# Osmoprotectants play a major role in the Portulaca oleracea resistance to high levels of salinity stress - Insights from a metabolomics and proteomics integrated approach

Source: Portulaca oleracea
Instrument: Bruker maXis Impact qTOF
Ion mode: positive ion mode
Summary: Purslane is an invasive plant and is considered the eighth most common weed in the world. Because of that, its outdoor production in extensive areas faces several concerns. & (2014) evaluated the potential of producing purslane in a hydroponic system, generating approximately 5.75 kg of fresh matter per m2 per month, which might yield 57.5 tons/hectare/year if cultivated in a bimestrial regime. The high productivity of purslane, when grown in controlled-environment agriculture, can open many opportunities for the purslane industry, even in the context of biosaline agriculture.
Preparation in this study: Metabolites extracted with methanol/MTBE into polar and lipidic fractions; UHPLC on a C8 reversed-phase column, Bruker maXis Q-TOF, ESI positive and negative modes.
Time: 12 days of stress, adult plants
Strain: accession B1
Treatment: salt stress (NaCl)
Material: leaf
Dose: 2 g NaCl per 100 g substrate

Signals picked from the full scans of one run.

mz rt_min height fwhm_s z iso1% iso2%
913.665 14.74 8.3e2 8 - - -
803.574 14.76 1.3e3 15 - - -
491.839 14.76 1.1e3 29 - - -
954.686 14.77 8.8e2 43 - - -
787.597 14.77 8.2e2 6 - - -
782.644 14.78 1.5e3 9 - - -
369.352 14.78 1.2e3 24 - - -
509.529 14.78 8.4e2 4 - - -
984.207 14.78 8.0e2 12 - - -
804.578 14.79 1.2e3 11 - - -
299.258 14.79 9.2e2 13 - - -
424.897 14.79 1.1e3 14 - - -
470.333 14.81 9.8e2 8 - - -
783.648 14.83 9.8e2 13 - - -
923.013 14.83 1.3e3 237 - - -
751.538 14.83 8.7e2 16 - - -
758.554 14.84 8.3e2 5 - - -
654.333 14.86 9.8e2 7 - - -
818.723 14.86 9.6e2 6 - - -
817.263 14.86 8.7e2 9 - - -
809.579 14.87 9.3e2 22 - - -
700.509 14.88 8.6e2 4 - - -
777.900 14.89 9.6e2 8 3 82 -
486.307 14.89 8.4e2 3 - - -
758.886 14.90 9.2e2 27 - - -
393.297 14.91 1.3e3 64 - - -
523.864 14.91 8.2e2 14 - - -
867.621 14.92 1.1e3 24 - - -
927.779 14.92 1.1e3 33 - - -
306.894 14.92 1.0e3 29 - - -
406.330 14.92 8.7e2 3 - - -
505.854 14.96 9.8e2 33 - - -
907.853 14.97 1.2e3 27 - - -
1013.228 14.97 8.5e2 4 - - -
700.843 14.98 1.1e3 19 - - -
868.121 14.98 8.6e2 21 - - -
739.203 14.98 8.2e2 12 - - -
681.161 15.00 8.2e2 8 - - -
468.391 15.01 9.2e2 3 - - -
308.194 15.01 8.8e2 9 - - -
654.334 15.01 8.4e2 5 - - -
926.165 15.02 9.1e2 12 - - -
906.850 15.03 1.7e3 27 - - -
897.144 15.03 1.1e3 32 - - -
751.537 15.03 8.5e2 3 - - -
983.883 15.03 9.5e2 24 - - -
806.724 15.03 8.4e2 22 - - -
377.327 15.04 8.0e2 7 - - -
983.703 15.05 8.2e2 9 - - -
982.880 15.06 1.3e3 14 - - -
360.323 15.07 1.1e3 5 - - -
662.148 15.08 8.2e2 10 - - -
587.359 15.08 1.1e3 69 - - -
522.598 15.08 8.6e2 11 - - -
778.567 15.08 8.4e2 5 - - -
797.579 15.09 9.2e2 5 - - -
430.912 15.10 8.2e2 11 - - -
894.317 15.10 8.1e2 8 - - -
836.274 15.11 9.4e2 11 - - -
482.406 15.11 8.8e2 4 - - -
896.642 15.12 1.3e3 3 - - -
677.625 15.12 9.2e2 7 - - -
1042.250 15.13 8.0e2 5 - - -
868.120 15.14 1.0e3 8 - - -
324.152 15.15 1.0e3 73 - - -
925.661 15.16 1.0e3 23 - - -
304.898 15.16 8.4e2 4 - - -
955.185 15.17 9.4e2 18 - - -
395.367 15.17 8.7e2 4 - - -
388.254 15.17 8.5e2 12 - - -
751.537 15.18 1.0e3 25 - - -
855.621 15.18 9.0e2 9 - - -
874.967 15.18 8.5e2 4 - - -
300.895 15.19 1.0e3 13 - - -
722.516 15.19 9.0e2 9 - - -
764.634 15.20 1.1e3 13 - - -
785.567 15.20 8.5e2 8 - - -
700.843 15.22 9.4e2 12 - - -
433.330 15.22 8.8e2 10 - - -
643.638 15.23 8.6e2 7 - - -
782.647 15.23 8.2e2 4 - - -
954.684 15.24 9.3e2 9 - - -
913.664 15.24 8.0e2 6 - - -
704.581 15.26 9.6e2 7 - - -
458.264 15.26 8.6e2 12 - - -
410.386 15.26 8.4e2 16 - - -
297.244 15.28 1.1e3 2 - - -
470.333 15.28 9.2e2 17 - - -
505.855 15.29 1.3e3 29 - - -
535.545 15.29 1.2e3 80 - - -
687.606 15.29 9.2e2 16 - - -
874.967 15.30 1.1e3 3 - - -
768.709 15.30 9.3e2 23 - - -
441.299 15.30 8.4e2 33 - - -
344.229 15.31 9.4e2 3 - - -
739.873 15.32 8.7e2 4 - - -
1012.727 15.32 8.2e2 7 2 89 -
654.335 15.33 1.0e3 2 - - -
621.655 15.34 1.3e3 34 - - -
489.805 15.34 8.7e2 7 - - -
